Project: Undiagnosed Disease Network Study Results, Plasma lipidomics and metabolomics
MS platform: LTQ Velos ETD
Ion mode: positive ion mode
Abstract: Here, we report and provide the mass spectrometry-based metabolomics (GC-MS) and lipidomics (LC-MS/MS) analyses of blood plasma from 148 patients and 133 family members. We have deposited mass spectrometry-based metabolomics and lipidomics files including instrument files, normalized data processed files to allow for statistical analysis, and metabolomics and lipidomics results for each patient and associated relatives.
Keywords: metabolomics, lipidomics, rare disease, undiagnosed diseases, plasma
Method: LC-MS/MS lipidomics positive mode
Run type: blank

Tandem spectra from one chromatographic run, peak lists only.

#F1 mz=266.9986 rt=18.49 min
- Abundant, over 20%: 122.0625 129.1020 150.9915 154.9973 156.0283 169.1318 176.1782 179.1923 180.9922 206.0909 209.0749 210.0915 220.9856 231.1082 234.7922 241.8758
- Less abundant, 5 to 20%: 207.1126

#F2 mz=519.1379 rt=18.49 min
- Abundant, over 20%: 149.0448 281.0512 299.0616 326.9666 344.9765 415.0375
- Less abundant, 5 to 20%: 147.0656 167.0559 221.0843 239.0958 341.0168 359.0283
- Low abundance, up to 5%: 103.9905 223.0643 225.0423 248.9778 261.8446 449.8950

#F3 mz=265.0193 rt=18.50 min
- Abundant, over 20%: 177.1244 206.1013 223.1020 246.2527 247.2077
- Less abundant, 5 to 20%: 125.1275 169.0333 186.9796 204.9937 207.0581 220.9582 248.1633 249.0698 255.0873
- Low abundance, up to 5%: 123.1273 137.0643 139.0300 173.1477 203.0129 237.2182

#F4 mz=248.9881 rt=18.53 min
- Abundant, over 20%: 231.1627
- Less abundant, 5 to 20%: 118.0907 124.0789 139.0091 151.0934 165.1337 173.0089 189.1594 190.1388 190.9971 193.1940 206.0947 232.0779 234.0621 237.9146 239.1372 239.8056
- Low abundance, up to 5%: 132.0342 149.1100 206.9258 219.0794 227.8133

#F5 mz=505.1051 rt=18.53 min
- Abundant, over 20%: 147.0658 149.0449 151.0416 221.0842 281.0512 283.0482 299.0616 301.0589 328.9634 343.0153 346.9744 417.0350
- Less abundant, 5 to 20%: 150.0436 167.0555 223.0809 282.0517 300.0616 326.9664 344.9757 345.9778 361.0267 415.0323

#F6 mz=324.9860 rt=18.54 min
- Abundant, over 20%: 324.9867
- Low abundance, up to 5%: 309.9628

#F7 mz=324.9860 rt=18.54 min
- Abundant, over 20%: 265.1643 289.2095 305.9526 307.0134
- Less abundant, 5 to 20%: 137.1663 165.1385 165.9639 177.2227 197.0654 208.9919 227.1700 237.1194 256.2124 262.8947 264.2199 267.1944 269.0953 279.3109 293.3066 298.9202 308.1022 315.9187

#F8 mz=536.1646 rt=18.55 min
- Abundant, over 20%: 149.0448 281.0511 299.0616 415.0369
- Less abundant, 5 to 20%: 147.0656 167.0554 221.0844 223.0637 326.9658 341.0177 344.9764 359.0285
- Low abundance, up to 5%: 225.0428 239.0948 355.0699 503.1076

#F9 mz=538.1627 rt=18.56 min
- Abundant, over 20%: 147.0655 149.0448 151.0415 281.0511 282.0517 283.0485 299.0615 300.0621 301.0590 346.9741 417.0348
- Less abundant, 5 to 20%: 150.0436 167.0556 221.0844 223.0659 328.9637 341.0182 343.0153 344.9759 361.0261 415.0365 416.0382

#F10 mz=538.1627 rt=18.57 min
- Abundant, over 20%: 505.0609 521.1040
- Less abundant, 5 to 20%: 281.0842 282.0836 283.1021
- Low abundance, up to 5%: 299.1076 301.1385 519.8424

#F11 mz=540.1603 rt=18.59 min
- Abundant, over 20%: 149.0449 151.0418 281.0512 282.0519 283.0485 284.0490 285.0455 299.0616 301.0591 302.0596 303.0562 417.0356 418.0348 419.0325
- Less abundant, 5 to 20%: 147.0656 223.0800 225.0602 300.0621 328.9629 345.0125 346.9745 348.9732

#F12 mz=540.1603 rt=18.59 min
- Abundant, over 20%: 507.0052 522.9803
- Less abundant, 5 to 20%: 282.9982
- Low abundance, up to 5%: 280.9510 281.9859 283.9317 285.0044 301.0013 505.9685

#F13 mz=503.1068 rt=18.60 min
- Abundant, over 20%: 147.0657 149.0449 221.0845 281.0514 299.0618 326.9660 341.0179 344.9767 415.0372
- Less abundant, 5 to 20%: 167.0555 239.0952 359.0289
- Low abundance, up to 5%: 225.0437 399.0065

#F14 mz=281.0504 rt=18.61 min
- Abundant, over 20%: 207.0768 263.1981
- Less abundant, 5 to 20%: 105.0233 111.0225 121.1157 123.0418 149.0305 151.0552 157.1185 161.0113 195.1850 205.2588 206.1106 209.0139 211.0406 220.9735 222.2542 245.0816 264.0198 265.0120 267.0601
- Low abundance, up to 5%: 150.0200

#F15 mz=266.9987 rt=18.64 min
- Abundant, over 20%: 145.1042 224.9790 227.9255 237.9212
- Less abundant, 5 to 20%: 117.9227 122.0602 123.0804 129.0735 138.0028 169.0858 179.0349 183.0914 191.1785 209.9122 223.9771
- Low abundance, up to 5%: 189.1302 199.1785

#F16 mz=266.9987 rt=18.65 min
- Abundant, over 20%: 122.0481 123.0098 129.0306 169.1527 176.1207 207.2230 209.0834 231.2661 249.2244
- Less abundant, 5 to 20%: 91.0560 109.1047 140.9628 147.0546 151.1432 193.1586 203.1375 208.1584 210.8958 221.0341 224.2115 225.0186 250.0899

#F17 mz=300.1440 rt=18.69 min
- Abundant, over 20%: 224.1631 240.0791 282.2512 283.2210
- Less abundant, 5 to 20%: 67.0323 99.0151 114.0556 127.9776 148.0757 151.0810 164.9633 169.1205 181.1332 198.9936 225.1082 226.1811 230.1294 254.2159 264.0884 265.2634 273.1632 284.0769

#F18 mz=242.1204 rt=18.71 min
- Abundant, over 20%: 169.0999 182.1765 183.1745 184.1155 223.9984 225.1280
- Less abundant, 5 to 20%: 85.0984 114.0921 123.9967 127.8640 138.0069 154.0685 165.1402 166.0037 168.0953 179.1756 196.2171 198.1703 199.0447 200.7729 205.2058 207.0043

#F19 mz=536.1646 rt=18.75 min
- Abundant, over 20%: 149.0449 281.0514 299.0619 344.9765 415.0370
- Less abundant, 5 to 20%: 147.0657 167.0554 221.0844 223.0638 326.9661 341.0178 359.0289
- Low abundance, up to 5%: 225.0430 239.0953 355.0700

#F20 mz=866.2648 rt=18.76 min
- Abundant, over 20%: 354.9177 356.0350 356.9533 816.9597 831.0937
- Less abundant, 5 to 20%: 280.9257 283.0433 284.9789 371.0403 372.0508 428.9642 430.0603 430.9302 445.0761 446.0670 447.0847 503.0356 503.9465 504.9955 578.1707 579.1022 815.6652

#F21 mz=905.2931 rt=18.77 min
- Abundant, over 20%: 887.6019 888.7101
- Less abundant, 5 to 20%: 237.1434 341.3556 385.1876 415.3369 576.4201 603.3688 760.6191 769.6133 799.6633 815.3177 819.0886 820.2114 843.8453 847.5271 869.3165 870.8705 886.7969
- Low abundance, up to 5%: 762.4271 767.0880 820.9728

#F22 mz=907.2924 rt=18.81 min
- Abundant, over 20%: 429.1076 430.0971 753.1727 758.3603 771.1278 786.4509 821.9036 846.8422 851.4551 861.5861 868.7178 885.3383 888.6321 889.6630 890.6064
- Less abundant, 5 to 20%: 564.1298 660.6321 669.3729 747.0169 822.8271 830.8815 872.0641

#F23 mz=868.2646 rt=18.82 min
- Abundant, over 20%: 281.0766 355.1184 356.1946 357.0903 358.1002 358.9982 430.1562 432.1615 505.0865 506.1207 507.0838 579.1680 581.1380 818.5016 819.1735 833.2557 850.8153 851.6587
- Less abundant, 5 to 20%: 431.1002 504.1885 580.1895 817.1489

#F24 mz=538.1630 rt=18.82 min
- Abundant, over 20%: 147.0655 149.0449 151.0416 281.0512 282.0514 283.0484 299.0615 300.0619 301.0590 346.9738 417.0350
- Less abundant, 5 to 20%: 150.0442 221.0843 223.0666 223.0770 328.9641 341.0192 343.0157 344.9760 361.0255 415.0355 416.0360

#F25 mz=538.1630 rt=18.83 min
- Abundant, over 20%: 505.0190 521.0095
- Less abundant, 5 to 20%: 280.9929 283.0084
- Low abundance, up to 5%: 282.0440 298.9576 301.0058 503.9590 519.5331

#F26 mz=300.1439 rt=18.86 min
- Abundant, over 20%: 226.1371 240.1469 282.3032 283.1857
- Less abundant, 5 to 20%: 157.9190 167.9979 199.0114 200.0588 241.0162 242.0909 245.1433 254.1945 257.0103 258.9820
- Low abundance, up to 5%: 106.0441 113.1135 120.9515 124.0305 184.1201 222.0884 268.3026 273.0136

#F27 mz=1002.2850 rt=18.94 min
- Abundant, over 20%: 281.0652 429.0469 431.1259 505.2575 965.7795 967.2833
- Less abundant, 5 to 20%: 283.1339 343.0742 355.0504 356.1209 357.1247 358.0631 372.1594 429.9462 433.1359 445.2019 447.1238 503.0340 506.1466 507.0525 521.1458 966.6596

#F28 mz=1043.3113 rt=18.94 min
- Abundant, over 20%: 669.1058 858.9295 907.2833 958.6834 982.8955 1025.1357 1027.1970
- Less abundant, 5 to 20%: 416.9964 589.4539 914.1036 928.9225 983.8773

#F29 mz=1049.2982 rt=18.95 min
- Abundant, over 20%: 308.2628 353.1292 605.7222 684.7487 702.4816 899.1094 913.5552 919.0620 933.8450 938.8893 947.9998 948.9191 962.7975 964.1696 986.3143 988.5679 989.6632 991.7051 1005.1665 1031.1100 1031.8270 1033.1420

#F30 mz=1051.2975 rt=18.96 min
- Abundant, over 20%: 479.5005 522.4372 539.5604 564.3528 584.4503 594.6028 604.2659 715.6809 736.1769 863.7023 866.7296 915.3882 917.5919 933.3669 974.1782 978.5640 991.3992 993.0002 1013.7728 1015.4782 1025.2263 1033.5417

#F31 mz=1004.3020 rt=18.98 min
- Abundant, over 20%: 343.7793 357.2552 359.0640 373.1370 431.2881 434.2173 951.8409 969.5773 970.2309

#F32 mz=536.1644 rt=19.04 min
- Abundant, over 20%: 149.0449 281.0514 299.0619 415.0371
- Less abundant, 5 to 20%: 147.0657 167.0555 221.0845 223.0640 326.9662 341.0179 344.9767 359.0288
- Low abundance, up to 5%: 225.0432 239.0950 355.0695 503.1082

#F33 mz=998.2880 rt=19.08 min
- Abundant, over 20%: 355.1243 371.1183 429.0112 503.0469 963.2346
- Less abundant, 5 to 20%: 266.9999 281.1518 299.0345 325.0175 340.9963 358.9883 427.4960 445.0660 519.2108 651.1667 724.9998 961.6333 962.6068
- Low abundance, up to 5%: 221.1148 251.1565 269.2110 501.9194

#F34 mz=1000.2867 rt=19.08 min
- Abundant, over 20%: 281.2709 355.0073 356.1409 371.0157 428.9968 430.0839 431.1293 445.0732 503.0808 504.1743 505.1003 964.7114 965.3163
- Less abundant, 5 to 20%: 221.0053 267.1070 270.7681 282.0980 341.1211 372.9649 446.2961 520.1550 940.1752

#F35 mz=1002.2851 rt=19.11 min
- Abundant, over 20%: 355.1473 431.1308 504.1630 967.2561
- Less abundant, 5 to 20%: 283.0725 356.1993 357.2068 373.3308 430.3035 432.3780 497.3411 505.1290 506.2932 506.9776 690.6770 875.6975 911.6799 921.5222 946.5071 965.4593 983.8687 984.8138

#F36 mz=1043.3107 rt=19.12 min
- Abundant, over 20%: 283.2839 387.0980 462.1112 623.2580 670.6283 694.2613 710.1137 711.7047 722.7650 813.6902 827.9260 869.4402 899.3754 958.5179 982.6079 983.7333 997.6198 1007.0033 1024.5859 1025.7573 1027.8097
- Less abundant, 5 to 20%: 819.1896

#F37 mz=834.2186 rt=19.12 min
- Abundant, over 20%: 223.0638 281.0512 285.0096 299.0617 341.0177 355.0699 359.0285
- Less abundant, 5 to 20%: 149.0449 225.0428 266.9989 371.1015 429.0884
- Low abundance, up to 5%: 207.0320 221.0838 297.0826 415.0364

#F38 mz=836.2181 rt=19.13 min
- Abundant, over 20%: 223.0638 281.0507 285.0096 299.0609 341.0178 355.0698 356.0705 357.0674
- Less abundant, 5 to 20%: 149.0449 225.0431 266.9987 282.0508 283.0481 287.0073 300.0613 301.0583 342.0176 343.0157 359.0291 360.0300 361.0254 431.0886

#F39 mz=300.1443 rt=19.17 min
- Abundant, over 20%: 139.9891 282.1064 283.2034
- Less abundant, 5 to 20%: 86.0838 121.0932 184.1665 215.0327 237.0231 240.0903 241.1521 254.1902 258.2601 270.2047
- Low abundance, up to 5%: 90.0082 168.1746 196.0790 201.1615 211.1408 236.1492 257.2174 259.0671 265.2573

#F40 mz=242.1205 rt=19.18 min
- Abundant, over 20%: 182.1090 200.2063 224.1143 225.1961
- Less abundant, 5 to 20%: 81.0336 108.1040 117.0943 119.0226 129.0736 137.1480 137.9098 142.0650 161.1606 165.1160 184.1692 196.1561 205.1872 210.1311 214.1886 219.1890 232.8109
- Low abundance, up to 5%: 172.0903

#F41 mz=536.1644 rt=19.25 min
- Abundant, over 20%: 149.0449 281.0513 299.0618 415.0370
- Less abundant, 5 to 20%: 147.0657 167.0556 221.0845 223.0639 326.9657 341.0177 344.9766 359.0286
- Low abundance, up to 5%: 225.0430 239.0951 355.0704 503.1063

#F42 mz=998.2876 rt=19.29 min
- Abundant, over 20%: 269.0263 354.9208 371.1492 429.0527 503.0405 628.3833 664.2958 709.3434 903.6955 911.0105 913.3112 914.2313 924.8652 938.5076 940.2289 946.1161 962.5518 963.2939 979.9760 980.8086
- Less abundant, 5 to 20%: 746.5630 823.6090

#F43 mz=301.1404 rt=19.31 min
- Abundant, over 20%: 240.1543 245.0135 259.0525 283.2014
- Less abundant, 5 to 20%: 93.0955 136.9149 170.9760 186.1591 189.1504 213.1882 215.1822 229.0948 231.0664 241.1909 242.0410 243.1712 255.2186 269.0867 273.1636
- Low abundance, up to 5%: 133.9307 209.0744 284.1261

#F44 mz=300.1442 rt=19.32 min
- Abundant, over 20%: 282.1341 283.1785
- Less abundant, 5 to 20%: 114.1258 136.9117 190.1857 214.0099 215.8232 239.1938 242.1593 243.1719 254.1654 258.0996 265.1901
- Low abundance, up to 5%: 96.0009 136.1069 168.1100 194.1996 241.2022 244.0557 252.1574

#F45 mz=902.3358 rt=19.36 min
- Abundant, over 20%: 280.9977 429.0358 503.0311 740.8480 816.9720 883.5699 884.5601
- Less abundant, 5 to 20%: 299.0742 355.0621 386.7039 502.1528 554.2469 739.2065 813.6519 817.9363 839.7460 841.4539 842.6014 843.7466 844.6682 866.3083 885.5336

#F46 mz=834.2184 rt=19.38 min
- Abundant, over 20%: 223.0637 281.0511 285.0096 299.0616 341.0176 355.0699
- Less abundant, 5 to 20%: 149.0448 225.0429 266.9988 359.0285 429.0886
- Low abundance, up to 5%: 207.0323 297.0824 371.1016 415.0367

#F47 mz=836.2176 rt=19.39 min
- Abundant, over 20%: 223.0638 225.0458 281.0512 285.0094 299.0614 341.0168 355.0699 356.0705 357.0675
- Less abundant, 5 to 20%: 149.0449 224.0644 266.9980 282.0527 283.0481 286.0096 287.0061 300.0616 301.0593 342.0186 343.0158 359.0290 361.0253

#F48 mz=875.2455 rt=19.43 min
- Abundant, over 20%: 311.3775 549.4274 701.6840 739.3099 745.5992 782.6708 786.6237 790.4573 814.6417 815.7346 817.5252 828.6404 839.9201 856.7245 857.5573
- Less abundant, 5 to 20%: 337.1380 603.5657 713.7064 743.0816 755.7456 789.6094 830.0291

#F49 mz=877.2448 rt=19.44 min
- Abundant, over 20%: 791.9961 816.5731 841.7905 859.4037 860.5715
- Less abundant, 5 to 20%: 311.1953 313.2302 519.4104 558.2375 560.4316 645.3776 658.9174 733.8488 756.1788 757.3836 817.4689 819.5230 821.8036 842.8596 845.5889 848.4465 849.8798

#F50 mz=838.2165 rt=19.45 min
- Abundant, over 20%: 223.0642 225.0589 281.0505 282.0516 283.0495 285.0095 286.0102 287.0058 299.0626 355.0705 356.0704 357.0674 358.0667 359.0635
- Less abundant, 5 to 20%: 224.0642 266.9972 268.9943 301.0586 341.0155 343.0133 344.0147 361.0279

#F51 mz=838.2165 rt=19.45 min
- Abundant, over 20%: 283.1553 355.0771 356.0670 356.9965 358.1471 370.9840 372.1021 373.1204 373.9669 375.1146 430.1252 431.1090 432.0728 433.0370 445.0845 446.0930 447.1901 448.1643 449.1098 761.4541 791.5114 819.5931

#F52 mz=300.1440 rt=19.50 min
- Abundant, over 20%: 282.2379 283.2997
- Less abundant, 5 to 20%: 128.0599 157.0624 164.9554 179.1159 197.0940 212.1369 240.1573 241.0883 244.1570 254.2248 266.1628
- Low abundance, up to 5%: 95.0877 97.0286 114.1515 149.0457 236.2814 242.7475 264.9892

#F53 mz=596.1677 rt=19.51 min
- Abundant, over 20%: 221.0845 281.0514 285.0099 355.0702
- Less abundant, 5 to 20%: 149.0450 239.0953 266.9992 299.0620 400.9847 415.0370
- Low abundance, up to 5%: 147.0658 225.0430 326.9661 344.9767 418.9952 489.0564

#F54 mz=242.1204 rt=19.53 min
- Abundant, over 20%: 181.9860 224.2496 225.1322
- Less abundant, 5 to 20%: 81.0267 83.0912 98.0914 100.0819 107.0916 141.1360 145.0486 155.8874 159.0905 170.9605 183.2330 184.1355 196.0708 200.1236
- Low abundance, up to 5%: 96.0893 110.0820 122.8418 158.1201 173.9766

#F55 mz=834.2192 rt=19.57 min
- Abundant, over 20%: 223.0638 225.0433 281.0512 285.0096 299.0619 355.0698
- Less abundant, 5 to 20%: 149.0445 207.0320 266.9994 341.0186 359.0286 429.0898
- Low abundance, up to 5%: 201.0368 283.0329 333.1578 343.1336 357.0636 371.1019 393.9833 695.0313 785.4452 815.9882

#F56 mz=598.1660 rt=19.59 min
- Abundant, over 20%: 149.0447 221.0843 281.0516 285.0093 355.0703 356.0701 357.0674 402.9823
- Less abundant, 5 to 20%: 222.0850 223.0808 239.0946 266.9995 268.9957 282.0508 283.0487 286.0098 287.0068 299.0613 301.0593 400.9834 417.0349 420.9940

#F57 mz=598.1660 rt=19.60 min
- Abundant, over 20%: 355.0182 356.0091 357.0087
- Less abundant, 5 to 20%: 579.0646
- Low abundance, up to 5%: 220.9993 222.0321 281.0637 282.0110 283.0107 513.0322 580.3278 581.3271

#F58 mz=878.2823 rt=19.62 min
- Abundant, over 20%: 355.0240 815.1011
- Less abundant, 5 to 20%: 266.9789 281.0203 340.9998 371.1404 429.0671 445.0075 503.0446 577.0252 813.8705 860.3175
- Low abundance, up to 5%: 285.0501 299.0274 519.0305 793.1191 812.9990 843.0267 861.5464

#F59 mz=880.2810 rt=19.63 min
- Abundant, over 20%: 355.0363 356.1417 357.0800 503.2036 505.1291 817.0361
- Less abundant, 5 to 20%: 281.1207 283.0682 341.0551 371.2603 373.1242 429.1335 430.2491 431.1289 445.1758 446.1788 447.1415 504.1464 577.2599 579.1426 815.7062 844.9301

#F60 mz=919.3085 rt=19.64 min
- Abundant, over 20%: 733.6129 787.5696 789.4716 833.9527 858.4731 859.5134 882.7586 886.9853 900.7917 901.7328 902.9228
- Less abundant, 5 to 20%: 696.2730 704.9904 715.0674 732.4962 734.5092 748.8059 834.9707 860.8099 861.5958 875.9012 889.0235
